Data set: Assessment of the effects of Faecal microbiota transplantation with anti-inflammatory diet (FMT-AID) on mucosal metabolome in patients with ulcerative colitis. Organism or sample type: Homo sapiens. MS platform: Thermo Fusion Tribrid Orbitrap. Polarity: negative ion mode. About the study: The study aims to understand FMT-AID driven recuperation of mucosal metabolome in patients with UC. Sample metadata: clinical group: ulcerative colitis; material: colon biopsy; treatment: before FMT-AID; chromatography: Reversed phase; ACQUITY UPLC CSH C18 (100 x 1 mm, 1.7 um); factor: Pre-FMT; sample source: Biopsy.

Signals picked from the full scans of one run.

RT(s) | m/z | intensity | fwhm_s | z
10 | 263.852 | 1.3e4 | 19 | -
10 | 130.059 | 1.1e4 | 7 | -
10 | 361.873 | 1.1e4 | 19 | -
12 | 136.863 | 1.4e5 | 14 | -
12 | 185.875 | 1.9e4 | 23 | -
12 | 112.988 | 1.5e4 | 19 | -
12 | 89.026 | 1.1e4 | 12 | -
15 | 194.906 | 1.1e4 | 16 | -
15 | 209.935 | 1.0e4 | 14 | -
17 | 105.019 | 7.1e4 | 24 | -
17 | 116.072 | 1.3e4 | 16 | -
17 | 244.888 | 1.2e4 | 17 | -
17 | 238.870 | 1.2e4 | 19 | -
19 | 134.867 | 1.4e4 | 17 | -
20 | 259.816 | 4.9e4 | 28 | -
20 | 390.982 | 1.3e4 | 21 | -
20 | 96.962 | 1.3e4 | 14 | -
20 | 111.009 | 1.2e4 | 19 | -
20 | 95.025 | 1.2e4 | 14 | -
22 | 91.005 | 2.2e4 | 19 | -
22 | 238.892 | 1.3e4 | 14 | -
22 | 254.927 | 1.1e4 | 21 | -
22 | 112.988 | 1.1e4 | 9 | -
24 | 84.009 | 1.3e4 | 23 | -
24 | 201.932 | 1.2e4 | 21 | -
24 | 343.867 | 1.1e4 | 21 | -
24 | 396.891 | 1.1e4 | 21 | -
25 | 255.822 | 2.0e5 | 26 | -
25 | 257.819 | 1.9e5 | 26 | -
25 | 205.840 | 1.6e5 | 30 | -
25 | 209.834 | 4.9e4 | 28 | -
27 | 315.834 | 6.0e4 | 26 | -
27 | 91.005 | 2.0e4 | 14 | -
27 | 213.873 | 1.6e4 | 23 | -
27 | 223.902 | 1.6e4 | 12 | -
29 | 173.926 | 1.8e5 | 7 | -
29 | 129.936 | 1.5e5 | 7 | -
29 | 164.927 | 1.4e5 | 8 | -
29 | 170.833 | 1.1e5 | 5 | -
29 | 226.918 | 9.0e4 | 10 | -
29 | 191.946 | 8.2e4 | 10 | -
29 | 168.836 | 8.0e4 | 5 | -
29 | 134.895 | 7.7e4 | 5 | -
29 | 204.967 | 5.7e4 | 7 | -
29 | 343.894 | 5.7e4 | 8 | -
29 | 158.982 | 5.3e4 | 7 | -
29 | 158.975 | 4.9e4 | 7 | -
29 | 365.885 | 4.5e4 | 8 | -
29 | 113.926 | 2.3e4 | 10 | -
29 | 226.928 | 2.2e4 | 5 | -
29 | 291.884 | 1.9e4 | 7 | -
29 | 322.887 | 1.3e4 | 12 | -
31 | 470.905 | 2.4e5 | 7 | -
31 | 146.961 | 1.8e5 | 7 | -
31 | 132.981 | 1.7e5 | 7 | -
31 | 102.989 | 1.6e5 | 7 | -
31 | 131.984 | 1.5e5 | 7 | -
31 | 454.928 | 1.4e5 | 7 | -
31 | 100.934 | 1.2e5 | 7 | -
31 | 178.949 | 8.0e4 | 7 | -
31 | 132.923 | 7.7e4 | 8 | -
31 | 116.921 | 5.7e4 | 7 | -
31 | 116.986 | 3.9e4 | 7 | -
32 | 206.973 | 1.6e5 | 7 | -
32 | 410.932 | 1.2e5 | 5 | -
32 | 256.977 | 4.9e4 | 5 | -
34 | 142.996 | 1.7e5 | 8 | -
34 | 173.007 | 5.7e4 | 12 | -
36 | 213.086 | 1.5e5 | 7 | -
36 | 290.038 | 3.4e4 | 7 | -
37 | 145.098 | 1.4e5 | 7 | -
41 | 237.092 | 2.4e5 | 9 | -
41 | 125.007 | 2.3e5 | 5 | -
41 | 206.103 | 2.3e5 | 5 | -
41 | 114.020 | 2.1e5 | 10 | -
41 | 79.957 | 1.9e5 | 5 | -
41 | 119.034 | 1.3e5 | 7 | -
43 | 124.010 | 1.6e5 | 7 | -
43 | 271.105 | 1.6e5 | 6 | -
43 | 230.007 | 1.4e5 | 5 | -
43 | 143.035 | 1.2e5 | 10 | -
43 | 132.033 | 1.1e5 | 6 | -
43 | 124.004 | 1.0e5 | 8 | -
43 | 217.029 | 9.3e4 | 7 | -
43 | 242.080 | 9.0e4 | 12 | -
43 | 200.018 | 8.7e4 | 8 | -
43 | 393.102 | 7.6e4 | 8 | -
44 | 188.023 | 2.4e5 | 6 | -
44 | 129.021 | 2.1e5 | 5 | -
44 | 173.468 | 1.8e5 | 6 | -
44 | 146.051 | 1.7e5 | 6 | -
44 | 113.024 | 1.6e5 | 10 | -
44 | 149.030 | 1.5e5 | 6 | -
44 | 267.084 | 1.5e5 | 8 | -
44 | 246.032 | 1.3e5 | 6 | -
44 | 190.998 | 1.1e5 | 8 | -
44 | 101.005 | 5.9e4 | 10 | -
46 | 533.107 | 2.1e5 | 6 | -
46 | 321.079 | 1.8e5 | 8 | -
46 | 202.025 | 1.3e5 | 8 | -
46 | 112.052 | 8.7e4 | 6 | -
47 | 160.061 | 2.3e5 | 5 | -
47 | 345.098 | 2.2e5 | 6 | -
47 | 290.100 | 1.9e5 | 8 | -
47 | 101.024 | 1.8e5 | 19 | -
47 | 117.000 | 1.7e5 | 8 | -
47 | 261.073 | 1.7e5 | 8 | -
47 | 336.061 | 1.5e5 | 8 | -
47 | 185.057 | 1.3e5 | 6 | -
47 | 228.039 | 1.2e5 | 6 | -
47 | 89.005 | 8.5e4 | 6 | -
47 | 229.047 | 8.0e4 | 6 | -
49 | 166.973 | 2.3e5 | 6 | -
49 | 149.045 | 1.9e5 | 10 | -
49 | 99.009 | 1.8e5 | 10 | -
49 | 285.019 | 1.5e5 | 6 | -
49 | 266.005 | 1.5e5 | 8 | -
49 | 247.057 | 1.3e5 | 8 | -
49 | 142.998 | 1.3e5 | 12 | -
49 | 279.090 | 1.3e5 | 8 | -
49 | 217.016 | 1.2e5 | 8 | -
49 | 235.926 | 1.2e5 | 6 | -
49 | 165.977 | 1.1e5 | 6 | -
49 | 207.068 | 8.7e4 | 9 | -
49 | 223.046 | 8.1e4 | 9 | -
49 | 272.066 | 6.8e4 | 13 | -
49 | 429.061 | 4.1e4 | 16 | -
51 | 193.035 | 2.1e5 | 10 | -
51 | 763.194 | 2.0e5 | 7 | -
51 | 111.009 | 1.7e5 | 12 | -
51 | 270.986 | 1.6e5 | 5 | -
51 | 545.041 | 1.5e5 | 7 | -
51 | 303.013 | 1.3e5 | 5 | -
51 | 221.984 | 1.3e5 | 9 | -
51 | 159.939 | 1.2e5 | 12 | -
51 | 232.903 | 1.1e5 | 12 | -
51 | 191.056 | 1.1e5 | 9 | -
51 | 301.045 | 9.3e4 | 7 | -
51 | 122.966 | 8.7e4 | 9 | -
51 | 205.035 | 7.8e4 | 7 | -
52 | 420.022 | 2.0e5 | 9 | -
52 | 377.086 | 2.0e5 | 7 | -
52 | 258.057 | 1.3e5 | 9 | -
52 | 197.039 | 1.3e5 | 7 | -
52 | 372.082 | 1.3e5 | 7 | -
52 | 233.007 | 1.2e5 | 7 | -
52 | 243.009 | 7.4e4 | 7 | -
52 | 378.013 | 7.0e4 | 9 | -
52 | 134.047 | 5.7e4 | 11 | -
52 | 258.039 | 5.6e4 | 23 | -
52 | 102.957 | 4.9e4 | 11 | -
54 | 134.865 | 1.3e5 | 12 | -
54 | 521.971 | 7.8e4 | 7 | -
54 | 304.035 | 7.7e4 | 12 | -
54 | 170.902 | 6.8e4 | 9 | -
54 | 169.834 | 6.8e4 | 62 | -
54 | 320.031 | 6.6e4 | 9 | -
54 | 308.088 | 5.8e4 | 7 | -
54 | 186.866 | 4.5e4 | 33 | -
54 | 459.100 | 4.2e4 | 7 | -
54 | 171.832 | 3.9e4 | 18 | -
54 | 291.013 | 3.9e4 | 11 | -
54 | 202.932 | 3.6e4 | 16 | -
56 | 197.802 | 2.2e5 | 18 | -
56 | 223.849 | 1.7e5 | 9 | -
56 | 221.852 | 1.6e5 | 9 | -
56 | 398.887 | 1.5e5 | 18 | -
56 | 401.058 | 1.4e5 | 11 | -
56 | 98.974 | 1.2e5 | 33 | -
56 | 252.906 | 1.1e5 | 35 | -
56 | 303.049 | 1.1e5 | 9 | -
56 | 288.988 | 9.8e4 | 16 | -
56 | 184.002 | 9.0e4 | 24 | -
56 | 383.048 | 8.6e4 | 9 | -
56 | 330.880 | 7.9e4 | 16 | -
56 | 342.072 | 7.7e4 | 16 | -
56 | 366.058 | 7.6e4 | 18 | -
56 | 308.110 | 7.3e4 | 18 | -
56 | 428.857 | 7.1e4 | 18 | -
56 | 163.025 | 6.8e4 | 19 | -
56 | 220.943 | 6.5e4 | 14 | -
56 | 187.109 | 6.2e4 | 11 | -
56 | 296.895 | 6.1e4 | 30 | -
56 | 414.062 | 6.0e4 | 18 | -
56 | 463.027 | 5.8e4 | 11 | -
56 | 304.116 | 5.8e4 | 11 | -
56 | 402.012 | 5.3e4 | 7 | -
56 | 310.979 | 5.2e4 | 26 | -
56 | 396.116 | 5.1e4 | 18 | -
56 | 273.002 | 4.6e4 | 32 | -
56 | 176.940 | 4.5e4 | 19 | -
56 | 248.979 | 4.4e4 | 28 | -
56 | 576.180 | 4.4e4 | 9 | -
56 | 96.962 | 4.4e4 | 7 | -
56 | 197.797 | 4.2e4 | 7 | -
56 | 308.108 | 4.1e4 | 18 | -
56 | 290.946 | 4.0e4 | 30 | -
56 | 365.041 | 4.0e4 | 9 | -
56 | 397.891 | 3.9e4 | 12 | -
56 | 426.036 | 3.6e4 | 32 | -
56 | 475.990 | 3.6e4 | 12 | -
56 | 451.050 | 3.4e4 | 23 | -
56 | 518.846 | 2.9e4 | 7 | -
56 | 440.049 | 2.9e4 | 7 | -
58 | 428.058 | 2.0e5 | 19 | -
58 | 326.065 | 1.7e5 | 19 | -
58 | 116.072 | 1.7e5 | 11 | -
58 | 518.137 | 1.5e5 | 16 | -
58 | 195.806 | 1.5e5 | 19 | -
58 | 390.082 | 1.5e5 | 21 | -
58 | 284.843 | 1.5e5 | 32 | -
58 | 419.069 | 1.2e5 | 11 | -
58 | 496.864 | 1.0e5 | 18 | -
58 | 434.865 | 8.8e4 | 30 | -
58 | 356.991 | 7.4e4 | 32 | -
58 | 408.025 | 6.3e4 | 21 | -
58 | 272.055 | 6.2e4 | 23 | -
58 | 176.932 | 5.6e4 | 25 | -
58 | 427.055 | 4.8e4 | 14 | -
58 | 428.848 | 4.4e4 | 28 | -
58 | 292.916 | 3.8e4 | 23 | -
58 | 170.046 | 3.4e4 | 18 | -
58 | 494.093 | 3.3e4 | 12 | -
58 | 177.845 | 3.3e4 | 7 | -
58 | 409.044 | 3.3e4 | 11 | -
58 | 495.868 | 3.2e4 | 12 | -
58 | 286.840 | 3.2e4 | 9 | -
58 | 309.098 | 3.0e4 | 9 | -
58 | 245.007 | 2.8e4 | 18 | -
58 | 203.845 | 2.6e4 | 9 | -
58 | 266.989 | 2.5e4 | 12 | -
60 | 290.089 | 2.0e5 | 23 | 1
60 | 617.206 | 1.7e5 | 16 | 1
60 | 526.036 | 1.5e5 | 19 | -
60 | 336.888 | 1.1e5 | 35 | -
60 | 444.821 | 7.6e4 | 28 | -
60 | 532.842 | 6.6e4 | 28 | -
60 | 512.039 | 5.6e4 | 14 | -
60 | 176.931 | 5.3e4 | 30 | -
60 | 488.059 | 4.7e4 | 16 | -
60 | 231.864 | 4.7e4 | 19 | -
60 | 328.063 | 4.7e4 | 19 | -
60 | 469.061 | 4.3e4 | 26 | -
60 | 281.739 | 3.5e4 | 11 | -
60 | 506.933 | 3.4e4 | 16 | -
60 | 315.885 | 3.0e4 | 16 | -
61 | 243.063 | 1.4e5 | 10 | -
61 | 568.130 | 1.1e5 | 19 | -
61 | 624.013 | 1.1e5 | 18 | -
61 | 314.897 | 1.0e5 | 33 | -
61 | 424.967 | 9.1e4 | 28 | -
61 | 194.943 | 8.4e4 | 30 | -
61 | 639.767 | 6.9e4 | 26 | -
61 | 194.942 | 6.8e4 | 30 | -
61 | 476.959 | 6.4e4 | 30 | -
61 | 538.119 | 5.6e4 | 16 | -
61 | 478.098 | 5.2e4 | 21 | -
61 | 526.825 | 2.8e4 | 12 | -
61 | 715.183 | 2.8e4 | 9 | -
61 | 161.850 | 2.5e4 | 14 | -
63 | 177.040 | 2.4e5 | 12 | -
63 | 159.011 | 1.8e5 | 16 | -
63 | 194.951 | 7.5e4 | 25 | -
63 | 325.042 | 7.2e4 | 16 | -
63 | 343.052 | 6.8e4 | 16 | -
63 | 195.802 | 6.0e4 | 42 | -
63 | 133.019 | 5.8e4 | 14 | -
63 | 386.974 | 5.7e4 | 23 | -
63 | 408.956 | 5.1e4 | 26 | -
63 | 450.107 | 4.8e4 | 10 | -
63 | 341.040 | 4.5e4 | 9 | -
63 | 721.990 | 4.2e4 | 14 | -
63 | 574.937 | 3.9e4 | 26 | -
65 | 351.038 | 2.3e5 | 12 | -
65 | 158.925 | 1.3e5 | 32 | -
65 | 245.811 | 1.2e5 | 21 | -
65 | 173.843 | 1.1e5 | 35 | -
65 | 343.021 | 1.0e5 | 30 | -
65 | 471.043 | 8.1e4 | 7 | -
65 | 275.028 | 7.6e4 | 7 | -
65 | 217.083 | 6.8e4 | 7 | -
65 | 486.043 | 6.5e4 | 17 | -
65 | 350.042 | 6.0e4 | 12 | -
65 | 261.874 | 4.7e4 | 10 | -
65 | 399.030 | 4.3e4 | 30 | -
65 | 158.014 | 4.1e4 | 14 | -
65 | 387.847 | 3.8e4 | 23 | -
65 | 292.915 | 3.4e4 | 28 | -
65 | 319.880 | 3.3e4 | 14 | -
65 | 332.949 | 3.3e4 | 9 | -
65 | 464.103 | 3.0e4 | 7 | -
67 | 289.018 | 2.2e5 | 12 | -
67 | 221.903 | 2.1e5 | 16 | -
67 | 454.977 | 2.0e5 | 28 | -
67 | 510.860 | 1.9e5 | 26 | -
67 | 393.045 | 1.8e5 | 16 | -
67 | 261.806 | 1.8e5 | 21 | -
67 | 197.894 | 1.3e5 | 21 | -
67 | 293.856 | 1.3e5 | 12 | -
67 | 364.945 | 1.1e5 | 28 | -
67 | 268.984 | 1.1e5 | 32 | -
67 | 295.853 | 1.0e5 | 14 | -
67 | 387.011 | 9.8e4 | 30 | -
67 | 178.940 | 8.7e4 | 28 | -
67 | 448.928 | 7.7e4 | 12 | -
67 | 381.880 | 7.1e4 | 16 | -
67 | 237.981 | 6.6e4 | 12 | -
67 | 424.111 | 6.4e4 | 14 | -
67 | 328.969 | 6.2e4 | 16 | -
67 | 431.037 | 6.1e4 | 25 | -
67 | 434.071 | 6.1e4 | 14 | -
67 | 126.980 | 5.7e4 | 44 | -
67 | 214.996 | 5.6e4 | 16 | -
67 | 269.880 | 5.4e4 | 7 | -
67 | 436.967 | 5.4e4 | 28 | -
67 | 506.002 | 5.3e4 | 16 | -
67 | 172.845 | 5.2e4 | 19 | -
67 | 177.837 | 4.4e4 | 33 | -
67 | 332.031 | 4.1e4 | 10 | -
67 | 297.851 | 4.1e4 | 9 | -
67 | 378.971 | 4.0e4 | 23 | -
67 | 255.816 | 3.3e4 | 16 | -
67 | 470.910 | 3.1e4 | 10 | -
67 | 329.005 | 3.0e4 | 23 | -
67 | 388.057 | 2.6e4 | 14 | -
67 | 261.009 | 2.3e4 | 26 | -
68 | 156.866 | 2.3e5 | 30 | -
68 | 333.028 | 1.8e5 | 14 | -
68 | 196.951 | 1.7e5 | 30 | -
68 | 151.874 | 1.5e5 | 30 | -
68 | 294.928 | 9.6e4 | 25 | -
68 | 194.952 | 9.6e4 | 28 | -
68 | 363.034 | 9.3e4 | 16 | -
68 | 273.039 | 8.3e4 | 35 | -
68 | 443.813 | 7.9e4 | 30 | -
68 | 488.878 | 6.6e4 | 23 | -
68 | 608.838 | 6.4e4 | 16 | -
68 | 231.028 | 6.3e4 | 37 | -
68 | 421.067 | 6.3e4 | 37 | -
68 | 496.004 | 6.1e4 | 28 | -
68 | 223.900 | 6.1e4 | 16 | -
68 | 207.014 | 5.6e4 | 26 | -
68 | 194.929 | 5.0e4 | 32 | -
68 | 178.884 | 4.8e4 | 33 | -
68 | 349.023 | 4.5e4 | 9 | -
68 | 262.765 | 4.2e4 | 14 | -
68 | 412.874 | 3.9e4 | 23 | -
68 | 609.156 | 3.4e4 | 17 | -
68 | 158.863 | 3.3e4 | 25 | -
68 | 213.803 | 3.2e4 | 7 | -
68 | 236.978 | 3.2e4 | 16 | -
68 | 144.960 | 3.2e4 | 12 | -
68 | 252.964 | 3.2e4 | 14 | -
68 | 374.906 | 3.1e4 | 25 | -
68 | 292.934 | 2.9e4 | 14 | -
68 | 534.944 | 2.8e4 | 14 | -
68 | 371.016 | 2.8e4 | 18 | -
68 | 448.816 | 2.3e4 | 12 | -
70 | 207.811 | 2.2e5 | 14 | -
70 | 232.940 | 1.8e5 | 16 | -
70 | 133.018 | 1.8e5 | 10 | -
70 | 211.806 | 1.4e5 | 14 | -
70 | 96.971 | 1.3e5 | 19 | -
70 | 316.708 | 1.1e5 | 17 | -
70 | 318.705 | 8.1e4 | 17 | -
70 | 314.711 | 7.1e4 | 17 | -
70 | 439.097 | 6.8e4 | 9 | -
70 | 713.955 | 6.1e4 | 9 | -
70 | 631.152 | 5.8e4 | 9 | -
70 | 389.954 | 5.2e4 | 14 | -
70 | 176.940 | 4.9e4 | 30 | -
70 | 420.015 | 4.6e4 | 9 | -
70 | 224.840 | 4.3e4 | 37 | -
70 | 192.970 | 4.3e4 | 16 | -
70 | 136.899 | 4.0e4 | 26 | -
70 | 260.768 | 3.7e4 | 17 | -
70 | 421.971 | 3.4e4 | 9 | -
70 | 132.944 | 2.6e4 | 25 | -
70 | 305.028 | 2.5e4 | 9 | -
70 | 484.904 | 2.4e4 | 19 | -
72 | 456.067 | 2.1e5 | 9 | -
72 | 615.977 | 1.6e5 | 10 | -
72 | 148.044 | 1.6e5 | 9 | -
72 | 190.973 | 1.5e5 | 17 | -
72 | 404.027 | 9.1e4 | 10 | -
72 | 539.982 | 8.2e4 | 12 | -
72 | 154.975 | 7.8e4 | 49 | -
72 | 211.001 | 6.0e4 | 16 | -
72 | 138.890 | 5.8e4 | 28 | -
72 | 407.965 | 5.5e4 | 16 | -
72 | 637.959 | 4.7e4 | 9 | -
72 | 380.004 | 4.3e4 | 9 | -
72 | 261.027 | 4.0e4 | 33 | -
72 | 372.933 | 3.6e4 | 14 | -
72 | 582.076 | 3.5e4 | 7 | -
73 | 199.799 | 1.2e5 | 19 | -
73 | 194.901 | 8.4e4 | 25 | -
73 | 442.004 | 6.4e4 | 9 | -
73 | 159.965 | 5.2e4 | 28 | -
73 | 288.839 | 5.0e4 | 33 | -
